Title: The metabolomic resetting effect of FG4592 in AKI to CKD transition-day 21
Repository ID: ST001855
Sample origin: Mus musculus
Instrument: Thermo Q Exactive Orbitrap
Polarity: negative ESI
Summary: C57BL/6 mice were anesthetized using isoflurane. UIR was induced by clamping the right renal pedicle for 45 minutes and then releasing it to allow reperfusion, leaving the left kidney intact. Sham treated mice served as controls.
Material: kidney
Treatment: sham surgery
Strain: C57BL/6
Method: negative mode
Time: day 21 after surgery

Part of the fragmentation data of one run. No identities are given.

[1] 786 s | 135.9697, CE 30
• 65.9969 → 4
• 80.9634 → 10
• 92.0240 → 36
• 92.0489 → 6
• 93.0331 → 63
• 93.0442 → 13
• 99.9244 → 17
• 108.0441 → 9
• 109.0030 → 63
• 135.9698 → 100

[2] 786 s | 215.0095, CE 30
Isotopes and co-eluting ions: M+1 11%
• 59.0121 → 1
• 66.0366 → 1
• 116.9270 → 1
• 211.9557 → 1
• 215.0095 → 100

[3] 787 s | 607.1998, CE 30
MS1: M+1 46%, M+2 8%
• 78.9574 → 46
• 115.9196 → 52
• 116.9272 → 43
• 143.0703 → 100
• 152.9948 → 86
• 172.9539 → 38
• 179.8910 → 46
• 196.8947 → 61
• 236.9262 → 90
• 283.2649 → 41

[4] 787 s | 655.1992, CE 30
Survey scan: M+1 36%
• 78.9575 → 69
• 115.9193 → 49
• 116.9268 → 36
• 152.9947 → 100
• 172.9541 → 24
• 179.8914 → 66
• 180.8995 → 54
• 196.8945 → 83
• 235.9166 → 44
• 236.9257 → 66

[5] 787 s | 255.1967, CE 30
• 119.0486 → 1
• 153.0175 → 1
• 181.0718 → 1
• 219.8449 → 1
• 255.1969 → 100

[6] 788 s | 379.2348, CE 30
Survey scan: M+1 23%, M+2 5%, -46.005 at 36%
• 275.1513 → 23
• 333.2295 → 100
• 334.2316 → 15

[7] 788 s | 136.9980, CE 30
• 65.9967 → 8
• 93.0331 → 100
• 93.0443 → 16
• 94.0283 → 9
• 99.9243 → 12
• 109.0030 → 88

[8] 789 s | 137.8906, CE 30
• 65.9970 → 10
• 92.0127 → 3
• 93.0331 → 48
• 93.0440 → 8
• 94.0282 → 13
• 94.0361 → 6
• 99.9244 → 10
• 109.0030 → 56
• 110.0230 → 2
• 137.8906 → 100

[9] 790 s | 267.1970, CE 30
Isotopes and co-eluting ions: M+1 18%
• 59.0123 → 100
• 223.2071 → 9
• 267.1974 → 10

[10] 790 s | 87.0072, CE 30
• 59.0122 → 4
• 87.0073 → 100

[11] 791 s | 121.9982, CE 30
• 65.9971 → 29
• 66.0333 → 4
• 94.0284 → 100
• 94.9791 → 4
• 95.0123 → 25
• 95.0234 → 4
• 121.9988 → 22

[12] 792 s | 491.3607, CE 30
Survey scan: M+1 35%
• 116.9274 → 9
• 433.2639 → 100
• 434.2663 → 17

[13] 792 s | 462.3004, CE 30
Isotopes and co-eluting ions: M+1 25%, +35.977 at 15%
• 78.9575 → 34
• 140.0107 → 52
• 152.9943 → 6
• 196.0375 → 100
• 265.2542 → 34
• 266.2571 → 4
• 279.2335 → 6
• 401.2473 → 12
• 462.3004 → 85

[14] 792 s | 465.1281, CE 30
• 61.9868 → 100
• 78.9575 → 13
• 140.0107 → 18
• 196.0377 → 33
• 267.2701 → 12

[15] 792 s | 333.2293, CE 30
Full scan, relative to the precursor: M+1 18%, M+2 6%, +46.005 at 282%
• 275.1512 → 100
• 276.1530 → 11
• 333.2295 → 97

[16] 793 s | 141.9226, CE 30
• 99.9244 → 100
• 100.9245 → 8
• 109.9326 → 11
• 141.9227 → 13

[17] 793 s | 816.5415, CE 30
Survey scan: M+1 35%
• 168.0420 → 5
• 255.2335 → 50
• 279.2339 → 6
• 293.2131 → 100
• 294.2170 → 6
• 303.2332 → 7
• 307.2283 → 9
• 480.3111 → 4

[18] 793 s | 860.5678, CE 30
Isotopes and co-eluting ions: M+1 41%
• 78.9573 → 11
• 155.1068 → 18
• 168.0420 → 19
• 171.1014 → 17
• 209.1184 → 22
• 224.0690 → 11
• 283.2659 → 100
• 291.1973 → 64
• 309.2075 → 51
• 327.2337 → 20

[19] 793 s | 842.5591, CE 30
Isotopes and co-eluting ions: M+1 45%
• 61.9869 → 12
• 115.0383 → 7
• 168.0422 → 10
• 224.0691 → 8
• 255.2333 → 35
• 279.2338 → 11
• 281.2492 → 57
• 293.2130 → 100
• 303.2339 → 8
• 319.2279 → 13

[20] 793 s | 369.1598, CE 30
• 56.9740 → 67
• 58.3995 → 69
• 69.5931 → 62
• 92.6724 → 100
• 182.1740 → 64
• 187.6146 → 72
• 215.9877 → 79
• 257.3853 → 72
• 315.4223 → 79

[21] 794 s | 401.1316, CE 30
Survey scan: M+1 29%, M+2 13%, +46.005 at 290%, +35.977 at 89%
• 251.0236 → 8
• 269.0345 → 100
• 270.0352 → 9
• 287.0455 → 5

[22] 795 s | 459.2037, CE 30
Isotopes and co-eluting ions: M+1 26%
• 51.0336 → 9
• 61.9866 → 19
• 116.9269 → 38
• 120.0115 → 83
• 152.9949 → 21
• 163.1116 → 52
• 252.0611 → 11
• 283.1727 → 100
• 295.1721 → 38

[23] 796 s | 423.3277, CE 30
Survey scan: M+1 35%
• 61.9868 → 3
• 205.1593 → 25
• 206.1624 → 2
• 423.3281 → 100

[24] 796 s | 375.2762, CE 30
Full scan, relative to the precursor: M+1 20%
• 55.0726 → 51
• 64.9929 → 49
• 268.1816 → 80
• 291.0907 → 85
• 352.7839 → 62
• 359.1570 → 100

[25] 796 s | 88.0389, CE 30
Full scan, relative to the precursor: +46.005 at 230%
• 59.0123 → 5
• 71.0124 → 3
• 88.0389 → 100

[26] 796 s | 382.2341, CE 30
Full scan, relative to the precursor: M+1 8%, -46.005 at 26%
• 277.1486 → 20
• 278.1517 → 5
• 333.2294 → 4
• 334.2317 → 4
• 335.2288 → 100
• 336.2298 → 31

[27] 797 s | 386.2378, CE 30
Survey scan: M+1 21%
• 58.9312 → 1
• 59.0121 → 2
• 89.0225 → 2
• 116.9261 → 2
• 200.0588 → 2
• 222.1168 → 2
• 386.2380 → 100

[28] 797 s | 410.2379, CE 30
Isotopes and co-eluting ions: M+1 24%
• 61.9866 → 1
• 78.9576 → 1
• 79.9556 → 2
• 106.9794 → 1
• 124.0066 → 2
• 152.9948 → 8
• 327.2358 → 1
• 391.2346 → 7
• 392.2386 → 6
• 410.2379 → 100

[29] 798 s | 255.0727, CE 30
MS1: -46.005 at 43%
• 54.0155 → 70
• 54.0680 → 62
• 59.0122 → 75
• 105.0590 → 74
• 163.1881 → 76
• 181.0715 → 100

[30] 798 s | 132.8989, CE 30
• 90.0083 → 4
• 107.0349 → 4
• 115.0022 → 3
• 115.9194 → 55
• 116.9198 → 4
• 132.8990 → 100
